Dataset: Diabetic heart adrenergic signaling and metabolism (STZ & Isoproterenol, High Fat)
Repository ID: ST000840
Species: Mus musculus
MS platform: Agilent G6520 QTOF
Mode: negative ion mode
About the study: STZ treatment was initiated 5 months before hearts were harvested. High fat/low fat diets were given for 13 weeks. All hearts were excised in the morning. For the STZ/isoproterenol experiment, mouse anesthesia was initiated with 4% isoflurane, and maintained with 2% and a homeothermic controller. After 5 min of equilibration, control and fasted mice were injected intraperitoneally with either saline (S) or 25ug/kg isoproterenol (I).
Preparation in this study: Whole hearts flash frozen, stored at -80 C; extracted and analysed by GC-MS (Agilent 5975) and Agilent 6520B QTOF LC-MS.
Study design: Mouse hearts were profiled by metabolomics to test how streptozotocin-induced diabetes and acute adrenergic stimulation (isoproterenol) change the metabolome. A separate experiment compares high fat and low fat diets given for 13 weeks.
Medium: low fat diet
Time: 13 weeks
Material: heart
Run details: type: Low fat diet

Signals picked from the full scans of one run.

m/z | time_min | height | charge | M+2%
850.512 | 4.29 | 1.4e3 | - | -
785.481 | 4.29 | 1.2e3 | - | -
433.268 | 4.29 | 1.1e3 | - | -
425.355 | 4.29 | 9.7e2 | - | -
154.941 | 4.29 | 8.4e2 | - | -
836.524 | 4.29 | 7.8e2 | - | -
345.234 | 4.31 | 2.8e3 | - | -
661.379 | 4.31 | 1.8e3 | 1 | -
349.201 | 4.31 | 1.6e3 | - | -
343.123 | 4.31 | 1.1e3 | - | -
573.386 | 4.31 | 1.0e3 | - | -
731.476 | 4.31 | 1.0e3 | - | -
660.366 | 4.31 | 7.7e2 | - | -
172.984 | 4.32 | 3.0e3 | - | -
239.123 | 4.32 | 2.9e3 | - | -
347.249 | 4.32 | 1.6e3 | - | -
754.499 | 4.32 | 1.5e3 | - | -
101.022 | 4.32 | 1.1e3 | - | -
294.212 | 4.32 | 1.1e3 | - | -
659.368 | 4.32 | 1.1e3 | - | -
273.109 | 4.32 | 1.0e3 | - | -
898.472 | 4.32 | 8.7e2 | 1 | -
264.070 | 4.32 | 8.3e2 | - | -
195.135 | 4.34 | 1.6e3 | - | -
465.293 | 4.34 | 1.2e3 | - | -
541.324 | 4.34 | 8.1e2 | - | -
166.025 | 4.36 | 3.4e3 | - | -
359.112 | 4.36 | 9.6e2 | - | -
205.191 | 4.36 | 8.0e2 | - | -
557.278 | 4.37 | 2.0e3 | 1 | -
422.220 | 4.37 | 1.2e3 | - | -
535.291 | 4.37 | 1.0e3 | - | -
849.496 | 4.37 | 9.7e2 | - | -
345.093 | 4.37 | 7.7e2 | - | -
555.261 | 4.39 | 3.2e3 | 1 | -
366.101 | 4.39 | 3.1e3 | - | -
156.060 | 4.39 | 2.7e3 | - | -
211.074 | 4.41 | 2.8e3 | - | -
271.104 | 4.41 | 2.8e3 | - | -
344.223 | 4.41 | 1.6e3 | - | -
609.360 | 4.41 | 1.4e3 | 1 | -
479.165 | 4.41 | 1.3e3 | - | -
346.238 | 4.41 | 9.2e2 | - | -
601.222 | 4.41 | 8.3e2 | - | -
285.094 | 4.42 | 3.2e3 | - | -
753.494 | 4.42 | 2.7e3 | - | -
198.069 | 4.42 | 2.5e3 | - | -
294.208 | 4.42 | 1.1e3 | - | -
146.077 | 4.42 | 9.9e2 | - | -
1037.052 | 4.44 | 2.1e3 | 1 | -
465.140 | 4.44 | 1.7e3 | - | -
439.273 | 4.44 | 8.5e2 | - | -
959.601 | 4.46 | 2.4e3 | - | -
600.222 | 4.46 | 1.6e3 | - | -
533.276 | 4.46 | 1.4e3 | - | -
247.163 | 4.46 | 1.3e3 | - | -
439.278 | 4.46 | 8.8e2 | - | -
271.220 | 4.47 | 2.5e3 | - | -
283.023 | 4.47 | 1.5e3 | - | -
223.026 | 4.47 | 8.2e2 | - | -
1148.181 | 4.49 | 1.4e3 | 1 | -
599.220 | 4.51 | 2.9e3 | - | -
719.469 | 4.51 | 2.2e3 | - | -
960.603 | 4.51 | 1.2e3 | - | -
124.004 | 4.51 | 1.1e3 | - | -
130.160 | 4.51 | 1.1e3 | - | -
361.091 | 4.51 | 8.3e2 | - | -
235.164 | 4.52 | 2.5e3 | - | -
311.210 | 4.52 | 1.3e3 | - | -
342.133 | 4.52 | 8.7e2 | - | -
706.619 | 4.54 | 1.1e3 | - | -
223.023 | 4.54 | 1.1e3 | - | -
780.513 | 4.56 | 1.2e3 | - | -
849.486 | 4.56 | 1.0e3 | - | -
850.493 | 4.56 | 9.3e2 | - | -
89.036 | 4.57 | 2.3e3 | - | -
531.260 | 4.57 | 1.8e3 | - | -
279.044 | 4.57 | 1.1e3 | - | -
305.082 | 4.57 | 9.0e2 | - | -
720.471 | 4.61 | 1.4e3 | - | -
248.967 | 4.61 | 1.0e3 | - | -
755.499 | 4.61 | 9.3e2 | - | -
748.498 | 4.62 | 2.3e3 | - | -
233.149 | 4.62 | 1.8e3 | - | -
593.358 | 4.62 | 7.8e2 | - | -
605.391 | 4.64 | 1.9e3 | - | -
257.230 | 4.64 | 1.8e3 | - | -
279.049 | 4.64 | 1.1e3 | - | -
361.086 | 4.64 | 8.6e2 | - | -
211.164 | 4.66 | 1.7e3 | - | -
755.508 | 4.66 | 1.2e3 | 1 | -
245.974 | 4.66 | 7.8e2 | - | -
333.268 | 4.67 | 1.6e3 | - | -
299.194 | 4.69 | 2.4e3 | 1 | -
409.297 | 4.69 | 1.6e3 | 1 | -
729.494 | 4.69 | 1.5e3 | - | -
343.102 | 4.69 | 1.4e3 | - | -
300.252 | 4.69 | 9.3e2 | - | -
848.506 | 4.71 | 1.4e3 | 1 | -
355.247 | 4.72 | 1.2e3 | - | -
